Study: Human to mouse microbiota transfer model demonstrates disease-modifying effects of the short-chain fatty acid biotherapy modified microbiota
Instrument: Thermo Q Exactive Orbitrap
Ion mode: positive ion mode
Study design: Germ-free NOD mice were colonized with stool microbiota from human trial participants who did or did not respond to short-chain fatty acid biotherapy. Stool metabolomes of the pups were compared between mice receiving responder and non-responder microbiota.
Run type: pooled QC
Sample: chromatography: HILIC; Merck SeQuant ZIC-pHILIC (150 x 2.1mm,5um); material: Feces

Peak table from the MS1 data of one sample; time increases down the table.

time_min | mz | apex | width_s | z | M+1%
4.13 | 163.0758 | 7.0e5 | 16 | - | -
4.13 | 645.3097 | 5.6e5 | 6 | - | -
4.14 | 761.7307 | 9.2e5 | 15 | - | -
4.14 | 90.0660 | 6.9e5 | 6 | - | -
4.14 | 104.0707 | 5.0e5 | 7 | - | -
4.16 | 636.5067 | 7.5e5 | 11 | - | -
4.16 | 508.3768 | 7.3e5 | 32 | - | -
4.16 | 691.5101 | 6.9e5 | 23 | - | -
4.16 | 89.9539 | 4.5e5 | 16 | - | -
4.17 | 358.3685 | 1.1e6 | 72 | - | -
4.17 | 249.1853 | 7.2e5 | 27 | - | -
4.17 | 757.6200 | 6.0e5 | 10 | - | -
4.19 | 87.1761 | 1.4e6 | 21 | - | -
4.19 | 383.3317 | 1.3e6 | 36 | - | -
4.19 | 728.5205 | 8.7e5 | 28 | - | -
4.21 | 798.6022 | 8.2e5 | 15 | - | -
4.21 | 87.2873 | 6.8e5 | 7 | - | -
4.21 | 650.4407 | 6.7e5 | 25 | - | -
4.21 | 686.5722 | 5.2e5 | 9 | - | -
4.22 | 603.5343 | 7.4e5 | 15 | - | -
4.22 | 784.5086 | 7.0e5 | 17 | - | -
4.24 | 833.5907 | 6.1e5 | 12 | - | -
4.25 | 518.3247 | 6.5e5 | 12 | - | -
4.25 | 708.5460 | 5.7e5 | 7 | - | -
4.25 | 614.5639 | 5.6e5 | 8 | - | -
4.25 | 273.1818 | 4.1e5 | 9 | - | -
4.27 | 279.1596 | 1.3e6 | 66 | - | -
4.27 | 696.5390 | 1.1e6 | 22 | - | -
4.27 | 454.2945 | 8.9e5 | 18 | - | -
4.27 | 646.6158 | 5.9e5 | 9 | - | -
4.27 | 426.3578 | 4.3e5 | 7 | - | -
4.27 | 152.0711 | 4.1e5 | 6 | - | -
4.28 | 86.9518 | 1.2e6 | 4 | - | -
4.28 | 482.3610 | 1.1e6 | 28 | - | -
4.28 | 658.5418 | 7.7e5 | 27 | - | -
4.28 | 759.6302 | 7.1e5 | 36 | - | -
4.30 | 400.2450 | 8.8e5 | 68 | - | -
4.30 | 800.6149 | 8.1e5 | 7 | - | -
4.30 | 424.2568 | 8.0e5 | 8 | - | -
4.30 | 341.7648 | 6.3e5 | 14 | - | -
4.30 | 717.5852 | 5.7e5 | 39 | - | -
4.31 | 453.8466 | 7.9e5 | 19 | - | -
4.31 | 356.2796 | 5.0e5 | 10 | - | -
4.33 | 154.0866 | 8.3e5 | 20 | - | -
4.33 | 269.1290 | 7.8e5 | 63 | - | -
4.33 | 270.0977 | 7.3e5 | 9 | - | -
4.33 | 90.0664 | 7.3e5 | 18 | - | -
4.33 | 301.1190 | 7.3e5 | 14 | - | -
4.33 | 87.2869 | 6.2e5 | 5 | - | -
4.33 | 801.6858 | 5.9e5 | 6 | - | -
4.33 | 400.3426 | 5.7e5 | 6 | - | -
4.34 | 87.5114 | 1.4e6 | 11 | - | -
4.34 | 755.5402 | 8.0e5 | 35 | - | -
4.34 | 245.1864 | 7.8e5 | 14 | - | -
4.36 | 212.1650 | 7.1e5 | 6 | - | -
4.36 | 447.3847 | 6.7e5 | 15 | - | -
4.36 | 180.1024 | 6.1e5 | 20 | - | -
4.37 | 146.1179 | 1.4e6 | 11 | - | -
4.37 | 592.3478 | 8.2e5 | 10 | - | -
4.39 | 276.7285 | 1.3e6 | 9 | - | -
4.39 | 87.2871 | 6.4e5 | 9 | - | -
4.39 | 774.5364 | 5.1e5 | 5 | - | -
4.39 | 718.6015 | 5.0e5 | 7 | - | -
4.39 | 193.1439 | 4.9e5 | 11 | - | -
4.39 | 90.2904 | 3.4e5 | 9 | - | -
4.40 | 528.2352 | 5.2e5 | 6 | - | -
4.40 | 87.8465 | 5.0e5 | 6 | - | -
4.40 | 88.0758 | 3.8e5 | 6 | - | -
4.42 | 344.2284 | 8.4e5 | 7 | - | -
4.42 | 793.5639 | 5.3e5 | 8 | - | -
4.43 | 638.3494 | 1.2e6 | 8 | - | -
4.43 | 363.2133 | 6.9e5 | 7 | - | -
4.45 | 315.1749 | 6.9e5 | 28 | - | -
4.46 | 272.1136 | 1.1e6 | 6 | - | -
4.46 | 224.0923 | 1.0e6 | 9 | - | -
4.46 | 132.1022 | 7.5e5 | 11 | - | -
4.46 | 329.1506 | 5.3e5 | 16 | - | -
4.46 | 508.3775 | 5.3e5 | 10 | - | -
4.46 | 778.5766 | 5.1e5 | 12 | - | -
4.46 | 226.1915 | 4.1e5 | 18 | - | -
4.46 | 89.9541 | 3.7e5 | 22 | - | -
4.48 | 413.2896 | 1.4e6 | 5 | - | -
4.48 | 240.0873 | 1.1e6 | 9 | - | -
4.48 | 283.1757 | 1.0e6 | 6 | - | -
4.48 | 616.4293 | 8.7e5 | 4 | - | -
4.48 | 214.1808 | 6.9e5 | 8 | - | -
4.48 | 310.3114 | 5.7e5 | 5 | - | -
4.48 | 203.1397 | 5.6e5 | 4 | - | -
4.48 | 603.5366 | 5.4e5 | 20 | - | -
4.48 | 214.1080 | 5.4e5 | 6 | - | -
4.48 | 183.1022 | 5.2e5 | 6 | - | -
4.48 | 384.3352 | 4.7e5 | 9 | - | -
4.48 | 229.1425 | 4.5e5 | 11 | - | -
4.49 | 461.2611 | 1.5e6 | 6 | - | -
4.49 | 252.1446 | 1.4e6 | 5 | - | -
4.49 | 244.1186 | 1.3e6 | 5 | - | -
4.49 | 235.1185 | 1.3e6 | 4 | - | -
4.49 | 232.1186 | 1.2e6 | 5 | - | -
4.49 | 433.2670 | 1.0e6 | 4 | - | -
4.49 | 375.1560 | 9.5e5 | 6 | - | -
4.49 | 196.0975 | 8.4e5 | 25 | - | -
4.49 | 210.1132 | 6.4e5 | 20 | - | -
4.49 | 89.8425 | 5.8e5 | 17 | - | -
4.49 | 688.5877 | 4.4e5 | 45 | - | -
4.49 | 167.0903 | 3.8e5 | 6 | - | -
4.51 | 368.2293 | 1.4e6 | 4 | - | -
4.51 | 229.1551 | 1.3e6 | 5 | - | -
4.51 | 217.1553 | 1.1e6 | 6 | - | -
4.51 | 87.1761 | 1.1e6 | 13 | - | -
4.51 | 440.2516 | 1.1e6 | 9 | - | -
4.51 | 228.1235 | 1.1e6 | 7 | - | -
4.51 | 255.1139 | 9.1e5 | 19 | - | -
4.51 | 841.7148 | 6.4e5 | 12 | - | -
4.51 | 204.1241 | 5.2e5 | 10 | - | -
4.51 | 430.3773 | 4.7e5 | 7 | - | -
4.51 | 197.1527 | 3.3e5 | 28 | - | -
4.52 | 339.3458 | 1.1e6 | 63 | - | -
4.52 | 188.1288 | 9.7e5 | 14 | - | -
4.52 | 549.7507 | 9.4e5 | 5 | - | -
4.52 | 86.9519 | 8.1e5 | 14 | - | -
4.52 | 255.1342 | 4.8e5 | 7 | - | -
4.52 | 114.0916 | 4.7e5 | 28 | - | -
4.52 | 538.5204 | 4.4e5 | 7 | - | -
4.54 | 184.0678 | 5.6e5 | 20 | - | -
4.54 | 90.4091 | 5.5e5 | 27 | - | -
4.56 | 224.1288 | 6.4e5 | 17 | - | -
4.56 | 142.0867 | 4.6e5 | 10 | - | -
4.56 | 87.2873 | 4.5e5 | 17 | - | -
4.57 | 462.3501 | 9.1e5 | 14 | 2 | 67
4.57 | 288.1562 | 8.0e5 | 20 | - | -
4.57 | 212.1498 | 6.3e5 | 10 | - | -
4.57 | 355.2235 | 6.3e5 | 17 | - | -
4.57 | 152.0710 | 6.0e5 | 22 | - | -
4.57 | 166.0505 | 4.7e5 | 7 | - | -
4.59 | 626.5727 | 6.9e5 | 33 | - | -
4.59 | 732.6081 | 6.6e5 | 36 | - | -
4.59 | 614.5644 | 6.0e5 | 24 | - | -
4.59 | 142.1230 | 5.3e5 | 14 | - | -
4.59 | 664.5862 | 4.1e5 | 16 | - | -
4.60 | 395.2159 | 9.8e5 | 7 | - | -
4.60 | 730.5883 | 7.8e5 | 14 | - | -
4.60 | 724.5275 | 7.5e5 | 13 | - | -
4.60 | 632.5259 | 6.6e5 | 18 | - | -
4.60 | 718.6018 | 5.2e5 | 10 | - | -
4.60 | 251.1854 | 5.1e5 | 4 | - | -
4.60 | 87.8467 | 4.2e5 | 6 | - | -
4.60 | 172.0974 | 3.1e5 | 8 | - | -
4.62 | 787.5293 | 5.0e5 | 31 | - | -
4.62 | 214.1809 | 4.7e5 | 36 | - | -
4.62 | 178.0869 | 4.3e5 | 11 | - | -
4.62 | 90.8326 | 3.2e5 | 9 | - | -
4.63 | 230.1029 | 9.3e5 | 19 | - | -
4.63 | 172.1701 | 5.0e5 | 14 | - | -
4.63 | 198.1132 | 4.0e5 | 9 | - | -
4.63 | 87.0633 | 3.6e5 | 14 | - | -
4.63 | 310.3110 | 3.0e5 | 20 | - | -
4.65 | 249.1854 | 5.7e5 | 18 | - | -
4.65 | 90.5207 | 2.6e5 | 43 | - | -
4.66 | 646.6146 | 5.1e5 | 30 | - | -
4.66 | 90.4092 | 5.0e5 | 13 | - | -
4.66 | 757.6198 | 4.0e5 | 6 | - | -
4.68 | 608.5262 | 5.2e5 | 30 | - | -
4.68 | 224.0922 | 3.6e5 | 15 | - | -
4.68 | 124.0401 | 3.3e5 | 11 | - | -
4.68 | 236.1763 | 3.1e5 | 6 | - | -
4.69 | 799.5443 | 4.3e5 | 11 | - | -
4.69 | 538.5211 | 3.9e5 | 20 | - | -
4.71 | 401.3424 | 9.1e5 | 67 | - | -
4.71 | 798.6035 | 4.7e5 | 10 | - | -
4.72 | 214.1002 | 4.0e5 | 30 | - | -
4.72 | 257.1503 | 3.2e5 | 19 | - | -
4.72 | 316.1382 | 2.6e5 | 8 | - | -
4.72 | 164.0673 | 2.6e5 | 24 | - | -
4.74 | 763.5315 | 3.6e5 | 7 | - | -
4.74 | 139.0506 | 2.7e5 | 7 | - | -
4.76 | 793.5653 | 5.7e5 | 21 | - | -
4.76 | 86.9520 | 5.6e5 | 8 | - | -
4.76 | 797.5897 | 3.8e5 | 44 | - | -
4.77 | 87.1760 | 6.4e5 | 8 | - | -
4.77 | 150.1129 | 6.4e5 | 59 | - | -
4.77 | 800.6168 | 4.3e5 | 9 | - | -
4.77 | 384.3348 | 3.4e5 | 20 | - | -
4.77 | 186.1495 | 3.3e5 | 30 | - | -
4.77 | 462.8512 | 2.9e5 | 9 | - | -
4.77 | 235.0812 | 2.6e5 | 11 | - | -
4.77 | 90.1775 | 2.0e5 | 6 | - | -
4.79 | 794.5642 | 9.7e5 | 7 | - | -
4.79 | 226.1808 | 3.8e5 | 22 | - | -
4.79 | 245.1863 | 3.6e5 | 31 | - | -
4.79 | 209.0693 | 3.5e5 | 50 | - | -
4.79 | 109.1015 | 3.3e5 | 28 | - | -
4.79 | 598.5417 | 3.2e5 | 15 | - | -
4.79 | 156.0659 | 3.1e5 | 6 | - | -
4.79 | 87.2874 | 2.9e5 | 22 | - | -
4.79 | 177.1281 | 2.6e5 | 8 | - | -
4.79 | 152.1004 | 2.1e5 | 8 | - | -
4.80 | 89.8425 | 3.3e5 | 9 | - | -
4.80 | 402.3452 | 3.1e5 | 20 | - | -
4.80 | 463.1477 | 2.7e5 | 6 | - | -
4.80 | 586.5397 | 2.4e5 | 12 | - | -
